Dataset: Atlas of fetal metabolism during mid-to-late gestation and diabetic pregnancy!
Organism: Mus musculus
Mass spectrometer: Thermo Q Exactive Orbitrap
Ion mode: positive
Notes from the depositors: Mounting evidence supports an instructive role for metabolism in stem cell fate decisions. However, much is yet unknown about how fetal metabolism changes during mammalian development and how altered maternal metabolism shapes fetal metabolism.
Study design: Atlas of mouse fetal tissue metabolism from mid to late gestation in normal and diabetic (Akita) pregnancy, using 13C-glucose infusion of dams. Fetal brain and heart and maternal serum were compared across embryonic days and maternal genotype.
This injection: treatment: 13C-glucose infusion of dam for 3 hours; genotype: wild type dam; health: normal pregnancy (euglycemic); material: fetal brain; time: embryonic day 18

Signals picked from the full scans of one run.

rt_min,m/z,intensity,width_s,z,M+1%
2.23,123.0402,3.6e4,26,-,-
2.23,171.1375,3.0e4,109,-,-
2.23,201.1122,2.4e4,38,-,-
2.28,208.1542,1.6e5,32,-,-
2.28,86.0605,7.8e4,89,-,-
2.28,100.0761,6.0e4,35,-,-
2.28,213.0939,5.3e4,54,-,-
2.28,174.0218,5.2e4,38,-,-
2.28,579.3676,4.9e4,19,-,-
2.28,194.1384,3.1e4,211,-,-
2.28,171.1204,3.1e4,32,-,-
2.28,354.2841,2.3e4,115,-,-
2.33,187.1262,8.4e4,326,-,-
2.33,445.1641,7.7e4,48,-,-
2.33,180.0652,6.8e4,45,-,-
2.33,101.0712,4.4e4,29,-,-
2.33,296.0982,2.2e4,35,-,-
2.33,148.0967,1.9e4,96,-,-
2.33,173.1168,1.8e4,29,-,-
2.33,332.3305,1.7e4,25,-,-
2.39,282.4086,1.3e5,13,-,-
2.39,192.2321,6.4e4,23,-,-
2.39,136.0616,6.0e4,48,-,-
2.39,190.0496,5.7e4,48,-,-
2.39,132.1019,5.4e4,41,-,-
2.39,509.1837,3.8e4,29,-,-
2.39,146.0720,2.0e4,35,-,-
2.44,144.0654,1.1e5,55,-,-
2.44,155.0813,2.6e4,45,-,-
2.44,214.2525,2.1e4,23,-,-
2.44,304.2110,1.9e4,29,-,-
2.44,216.1229,1.7e4,52,-,-
2.49,150.0582,6.7e4,39,-,-
2.49,127.0502,5.8e4,35,-,-
2.49,159.1126,5.0e4,236,-,-
2.49,243.0971,4.9e4,32,-,-
2.49,170.0923,4.3e4,39,-,-
2.49,476.1665,3.5e4,32,-,-
2.49,290.2683,1.8e4,144,-,-
2.49,107.0705,1.6e4,35,-,-
2.49,206.0481,1.4e4,29,-,-
2.55,234.1332,1.2e5,61,-,-
2.55,160.0966,1.0e5,61,-,-
2.55,404.3264,7.8e4,16,-,-
2.55,154.0496,5.7e4,32,-,-
2.55,102.0553,3.8e4,32,-,-
2.55,304.2993,3.3e4,39,-,-
2.55,282.2104,3.2e4,19,-,-
2.55,124.0968,2.5e4,42,-,-
2.55,177.0657,2.1e4,29,-,-
2.55,141.1133,2.1e4,80,-,-
2.55,136.0392,2.0e4,29,-,-
2.55,183.1015,1.9e4,96,-,-
2.55,251.0540,1.5e4,68,-,-
2.60,123.0924,4.0e4,23,-,-
2.60,124.0525,3.9e4,29,-,-
2.60,265.0791,3.2e4,36,-,-
2.66,123.0191,7.1e4,19,-,-
2.66,176.0374,6.1e4,42,-,-
2.66,161.0919,5.0e4,51,-,-
2.66,123.0701,4.8e4,26,-,-
2.66,123.0507,3.4e4,26,-,-
2.66,244.1539,2.8e4,39,-,-
2.66,212.0521,2.6e4,77,-,-
2.66,283.3350,1.6e4,22,-,-
2.71,148.0425,1.8e5,45,1,9
2.71,204.1228,1.6e5,55,1,10
2.71,250.0930,1.2e5,32,1,10
2.71,212.0119,9.5e4,35,-,-
2.71,146.9802,8.7e4,52,-,-
2.71,380.0861,4.3e4,48,-,-
2.71,434.3338,1.9e4,170,-,-
2.71,199.1075,1.7e4,32,-,-
2.71,154.0973,1.7e4,29,-,-
2.71,244.9971,1.7e4,29,-,-
2.76,262.0236,5.7e4,39,-,-
2.76,120.0656,5.4e4,118,-,-
2.76,233.1493,4.1e4,61,-,-
2.76,271.0741,3.0e4,39,-,-
2.76,247.1729,3.0e4,45,-,-
2.76,144.9273,1.7e4,55,-,-
2.76,145.0970,1.4e4,61,-,-
2.76,131.1066,1.3e4,141,-,-
2.81,309.3257,1.5e5,55,1,20
2.81,147.0763,4.9e4,32,-,-
2.81,123.0201,4.0e4,13,-,-
2.81,233.0918,3.0e4,39,-,-
2.81,178.0531,2.3e4,42,-,-
2.81,159.0140,1.9e4,13,-,-
2.81,221.0952,1.4e4,32,-,-
2.81,177.1484,1.1e4,45,-,-
2.87,212.0843,7.4e4,87,-,-
2.87,115.0504,4.2e4,26,-,-
2.87,279.1336,1.4e4,26,-,-
2.87,266.1383,1.2e4,26,-,-
2.92,189.1232,9.3e4,51,1,12
2.92,148.1330,4.6e4,39,-,-
2.92,142.0862,4.1e4,154,-,-
2.92,259.1647,2.2e4,64,-,-
2.92,212.1163,2.2e4,122,-,-
2.92,104.0991,1.5e4,109,-,-
2.92,180.0443,1.5e4,90,-,-
2.98,286.1028,8.8e4,36,-,-
2.98,282.4035,5.6e4,42,-,-
2.98,113.0348,4.4e4,39,-,-
2.98,154.0609,2.7e4,45,-,-
2.98,269.1604,2.2e4,45,-,-
2.98,251.0634,2.2e4,29,-,-
2.98,212.0782,2.0e4,64,-,-
2.98,109.0321,1.9e4,19,-,-
2.98,212.0328,1.8e4,48,-,-
2.98,282.1470,1.7e4,13,-,-
2.98,280.1287,1.6e4,39,-,-
2.98,317.1535,1.1e4,42,-,-
2.98,392.2869,8.8e3,32,-,-
3.03,168.0654,1.0e5,36,-,-
3.03,169.0607,3.8e4,42,-,-
3.03,462.1506,3.1e4,23,-,-
3.03,229.0817,2.9e4,32,-,-
3.03,150.0548,2.0e4,42,-,-
3.03,294.1442,1.9e4,48,-,-
3.03,219.0183,1.8e4,38,-,-
3.03,118.1228,1.4e4,13,-,-
3.03,322.9094,1.3e4,52,-,-
3.08,219.1337,1.3e5,48,-,-
3.08,281.2946,9.6e4,48,-,-
3.08,282.1507,5.9e4,19,-,-
3.08,377.1448,3.4e4,42,-,-
3.08,164.0374,2.9e4,42,-,-
3.08,240.1017,2.3e4,35,-,-
3.08,282.2140,1.7e4,23,-,-
3.08,117.0548,1.5e4,26,-,-
3.08,283.3339,1.4e4,16,-,-
3.08,325.1428,1.3e4,90,-,-
3.14,151.0613,1.5e5,39,-,-
3.14,312.1296,6.8e4,42,-,-
3.14,282.2220,4.4e4,29,-,-
3.14,224.0913,4.1e4,51,-,-
3.14,168.1018,3.1e4,42,-,-
3.14,113.0712,1.9e4,42,-,-
3.14,212.1115,1.7e4,55,-,-
3.14,254.1018,1.6e4,38,-,-
3.14,245.2259,1.3e4,19,-,-
3.14,394.0453,1.2e4,45,-,-
3.19,206.0809,9.0e4,32,-,-
3.19,260.1601,6.0e4,48,-,-
3.19,223.1074,2.4e4,35,-,-
3.19,90.0553,1.8e4,55,-,-
3.19,236.1125,1.8e4,73,-,-
3.19,232.1175,1.7e4,71,-,-
3.19,178.0354,1.7e4,80,-,-
3.19,305.0851,1.6e4,32,-,-
3.19,241.0928,1.6e4,29,-,-
3.19,405.1987,1.5e4,106,-,-
3.19,274.2735,1.4e4,80,-,-
3.19,400.8865,1.4e4,64,-,-
3.19,258.2698,1.3e4,23,-,-
3.19,316.1498,1.3e4,42,-,-
3.19,153.1272,1.1e4,42,-,-
3.25,294.2421,1.5e4,19,-,-
3.25,262.1433,1.4e4,99,-,-
3.25,388.1957,1.2e4,35,-,-
3.25,166.0498,1.2e4,39,-,-
3.25,170.0810,1.2e4,103,-,-
3.25,172.1694,1.1e4,22,-,-
3.25,258.1697,9.9e3,29,-,-
3.30,271.1134,1.6e4,29,-,-
3.30,227.1021,1.5e4,86,-,-
3.30,165.0860,1.4e4,42,-,-
3.30,438.3779,1.1e4,32,-,-
3.35,258.0734,1.8e5,45,1,10
3.35,220.1504,1.5e5,16,-,-
3.35,220.1088,1.4e5,45,-,-
3.35,453.1868,9.0e4,45,1,27
3.35,265.1753,4.1e4,42,-,-
3.35,245.1178,3.5e4,48,-,-
3.35,269.1004,2.1e4,32,-,-
3.35,206.0665,2.0e4,148,-,-
3.35,242.1395,2.0e4,19,-,-
3.35,242.0593,1.8e4,32,-,-
3.35,171.0997,1.5e4,103,-,-
3.35,150.1204,1.4e4,87,-,-
3.35,284.1963,1.3e4,29,-,-
3.35,261.0283,1.3e4,32,-,-
3.35,372.0770,1.2e4,22,-,-
3.35,475.1689,1.1e4,22,-,-
3.40,220.0788,9.4e4,45,-,-
3.40,479.1911,5.0e4,45,1,23
3.40,228.2683,4.8e4,45,-,-
3.40,346.0727,4.0e4,42,-,-
3.40,74.0970,1.8e4,201,-,-
3.40,147.1014,1.7e4,144,-,-
3.40,83.0489,1.4e4,26,-,-
3.40,277.0945,1.3e4,58,-,-
3.40,227.2115,1.3e4,109,-,-
3.40,225.0900,1.1e4,29,-,-
3.40,221.0587,1.1e4,38,-,-
3.46,220.1565,1.1e5,16,-,-
3.46,220.1271,1.0e5,58,-,-
3.46,220.1319,7.2e4,45,-,-
3.46,90.0554,5.1e4,16,-,-
3.46,203.1106,3.2e4,54,-,-
3.46,165.1134,3.1e4,214,-,-
3.46,434.0378,2.3e4,112,-,-
3.46,480.2305,1.8e4,32,-,-
3.46,396.9151,1.7e4,77,-,-
3.46,191.0482,1.5e4,32,-,-
3.46,264.1589,1.4e4,32,-,-
3.46,99.0556,1.1e4,29,-,-
3.46,253.2632,1.1e4,19,-,-
3.46,195.0649,1.0e4,29,-,-
3.46,330.2019,1.0e4,38,-,-
3.51,324.0909,1.1e5,48,-,-
3.51,264.0813,4.1e4,42,-,-
3.51,257.1126,3.8e4,45,-,-
3.51,311.1264,1.9e4,48,-,-
3.51,221.0316,1.9e4,32,-,-
3.51,134.0600,1.7e4,16,-,-
3.51,241.9976,1.3e4,32,-,-
3.51,452.3205,1.3e4,38,-,-
3.56,228.2319,1.7e5,54,-,-
3.56,184.0966,1.4e5,54,1,11
3.56,221.1154,7.8e4,45,-,-
3.56,220.1032,5.7e4,51,-,-
3.56,242.1121,5.5e4,38,-,-
3.56,220.1643,5.1e4,22,-,-
3.56,390.2226,4.4e4,51,-,-
3.56,98.0234,3.6e4,51,-,-
3.56,220.0905,3.0e4,39,-,-
3.56,323.0947,2.8e4,45,-,-
3.56,189.1484,2.2e4,211,-,-
3.56,302.3045,2.1e4,51,-,-
3.56,235.1690,1.9e4,67,-,-
3.56,262.1927,1.9e4,35,-,-
3.56,272.1496,1.3e4,51,-,-
3.56,224.1277,1.2e4,96,-,-
3.56,279.1009,1.2e4,61,-,-
3.56,227.2000,1.1e4,32,-,-
3.56,139.1116,1.0e4,22,-,-
3.62,220.1064,1.6e5,48,-,-
3.62,246.1139,1.4e5,51,1,12
3.62,276.1953,7.9e4,160,1,22
3.62,217.0819,5.4e4,54,-,-
3.62,139.0501,5.3e4,83,-,-
3.62,220.0960,4.1e4,45,-,-
3.62,391.9598,2.3e4,84,-,-
3.62,268.1529,1.5e4,29,-,-
3.62,384.2199,1.1e4,29,-,-
3.67,245.1490,1.5e5,45,1,11
3.67,245.0950,6.5e4,48,1,19
3.67,182.0559,6.4e4,35,-,-
3.67,342.2015,4.3e4,138,-,-
3.67,276.1800,4.3e4,86,-,-
3.67,126.0662,3.3e4,38,-,-
3.67,213.0519,2.9e4,38,-,-
3.67,427.1541,2.5e4,45,-,-
3.67,137.0587,2.3e4,35,-,-
3.67,135.0755,2.1e4,32,-,-
3.67,175.1076,2.0e4,67,-,-
3.67,139.0422,1.7e4,29,-,-
3.67,278.1163,1.7e4,35,-,-
3.67,415.2102,1.5e4,99,-,-
3.67,178.0531,1.5e4,29,-,-
3.67,122.0602,1.4e4,99,-,-
3.67,346.1603,1.3e4,38,-,-
3.67,370.2330,1.3e4,19,-,-
3.67,136.0441,1.3e4,19,-,-
3.67,231.1238,1.1e4,41,-,-
3.67,97.9917,1.1e4,16,-,-
3.67,271.0924,1.1e4,26,-,-
3.73,212.0582,5.0e4,48,-,-
3.73,182.0479,4.8e4,35,-,-
3.73,355.1716,2.4e4,22,-,-
3.73,186.0758,2.4e4,45,-,-
3.73,255.1446,2.3e4,35,-,-
3.73,128.0707,2.1e4,153,-,-
3.73,234.9820,2.1e4,90,-,-
3.73,300.2891,1.8e4,35,-,-
3.73,240.0840,1.8e4,41,-,-
3.73,321.1650,1.6e4,41,-,-
3.73,284.1963,9.2e3,16,-,-
3.78,200.0917,8.9e4,41,-,-
3.78,146.0810,8.8e4,48,-,-
3.78,115.0867,7.1e4,19,-,-
3.78,215.1389,6.5e4,58,-,-
3.78,192.0864,6.3e4,38,-,-
3.78,185.0590,5.5e4,32,-,-
3.78,114.0791,4.3e4,32,-,-
3.78,212.0532,2.7e4,38,-,-
3.78,212.0744,2.5e4,83,-,-
3.78,258.1696,2.1e4,16,-,-
3.78,176.0704,1.6e4,25,-,-
3.78,136.1039,1.5e4,22,-,-
3.78,227.9699,1.1e4,29,-,-
3.78,314.1786,1.1e4,26,-,-
3.83,333.1762,1.3e5,22,1,16
3.83,218.1021,8.5e4,41,-,-
3.83,171.0762,6.5e4,41,-,-
3.83,146.1175,3.5e4,45,-,-
3.83,401.1014,3.3e4,38,-,-
3.83,154.9901,3.1e4,16,-,-
3.83,114.0706,3.0e4,29,-,-
3.83,220.1599,2.8e4,22,-,-
3.83,253.0927,2.6e4,38,-,-
3.83,174.0759,2.1e4,99,-,-
3.83,114.0495,1.4e4,25,-,-
3.83,114.0608,1.4e4,25,-,-
3.83,213.1124,1.1e4,48,-,-
3.88,212.1763,1.2e5,99,-,-
3.88,325.1532,7.4e4,32,-,-
3.88,190.0143,5.8e4,35,-,-
3.88,115.0634,5.5e4,35,-,-
3.88,211.9961,4.4e4,38,-,-
3.88,136.0481,3.5e4,35,-,-
3.88,227.1247,3.3e4,19,-,-
3.88,126.0220,2.9e4,35,-,-
3.88,283.1394,2.6e4,41,-,-
3.88,329.0043,2.6e4,144,-,-
3.88,279.1311,1.7e4,19,-,-
3.88,141.1100,1.7e4,32,-,-
3.88,326.1453,1.7e4,35,-,-
3.88,151.0865,1.5e4,96,-,-
3.88,254.1229,1.5e4,28,-,-
3.88,317.1535,1.3e4,35,-,-
3.88,171.1721,1.2e4,22,-,-
3.88,237.1230,9.2e3,28,-,-
3.94,246.1444,5.2e4,45,-,-
3.94,114.0529,4.4e4,22,-,-
3.94,103.0542,4.2e4,22,-,-
3.94,205.1182,3.8e4,51,-,-
3.94,170.0922,2.8e4,41,-,-
3.94,339.1405,2.3e4,25,-,-
3.94,423.0833,2.2e4,35,-,-
3.94,95.0607,2.0e4,38,-,-
3.94,120.1155,2.0e4,28,-,-
3.94,489.1696,1.6e4,19,-,-
3.94,231.1158,1.6e4,80,-,-
3.94,173.0807,1.4e4,90,-,-
3.94,225.1343,1.3e4,96,-,-
3.94,252.0896,1.3e4,32,-,-
3.94,238.1798,1.2e4,83,-,-
3.94,308.0902,9.8e3,25,-,-
3.99,166.0786,1.4e5,25,-,-
3.99,200.2371,1.4e5,35,1,16
3.99,166.0801,1.2e5,25,-,-
3.99,181.0526,8.7e4,35,-,-
3.99,114.0347,5.9e4,28,-,-
3.99,333.1106,4.1e4,22,-,-
3.99,413.1229,4.1e4,42,-,-
3.99,212.1377,3.4e4,122,-,-
3.99,148.1331,3.3e4,19,-,-
3.99,352.1230,3.1e4,38,-,-
3.99,138.0548,2.2e4,45,-,-
3.99,346.1311,1.8e4,22,-,-
3.99,548.2950,1.8e4,16,-,-
3.99,107.0493,1.8e4,22,-,-
3.99,394.1884,1.4e4,83,-,-
3.99,294.1541,1.4e4,22,-,-
3.99,173.0921,1.3e4,70,-,-
3.99,117.0700,1.3e4,93,-,-
3.99,117.0660,1.1e4,19,-,-
3.99,172.1695,9.2e3,25,-,-
4.04,331.1645,1.7e5,19,1,22
4.04,212.0137,1.3e5,19,1,8
4.04,114.0553,1.3e5,45,1,11
4.04,404.2172,1.2e5,25,1,32
4.04,188.0679,1.2e5,29,-,-
4.04,212.1264,1.2e5,22,-,-
4.04,167.0834,8.6e4,25,-,-
4.04,210.0500,8.5e4,25,-,-
4.04,149.0596,6.8e4,28,-,-
4.04,227.1386,4.4e4,45,-,-
4.04,336.1914,4.0e4,32,-,-
4.04,131.0491,3.9e4,25,-,-
4.04,190.0861,3.8e4,25,-,-
4.04,383.1805,3.8e4,32,-,-
4.04,355.0924,3.8e4,22,-,-
4.04,118.0653,3.7e4,28,-,-
4.04,246.1333,3.3e4,100,-,-
4.04,152.0375,3.3e4,38,-,-
4.04,437.1691,3.3e4,28,-,-
4.04,248.0637,3.3e4,35,-,-
4.04,244.0630,2.9e4,28,-,-
4.04,230.1576,2.7e4,45,-,-
4.04,207.1128,2.7e4,25,-,-
4.04,91.0541,2.0e4,22,-,-
4.04,167.0692,1.9e4,29,-,-
4.04,365.2061,1.8e4,129,-,-
4.04,327.1546,1.7e4,16,-,-
4.04,77.0385,1.7e4,16,-,-
4.04,225.1227,1.7e4,64,-,-
4.04,141.0216,1.7e4,29,-,-
4.04,410.1733,1.6e4,19,-,-
4.04,152.0566,1.6e4,25,-,-
4.04,137.1324,1.1e4,61,-,-
4.10,212.0110,1.2e5,22,1,8
4.10,166.0918,1.2e5,22,-,-
4.10,212.1053,9.5e4,70,-,-
4.10,212.1032,8.1e4,48,-,-
4.10,213.0940,7.3e4,39,-,-
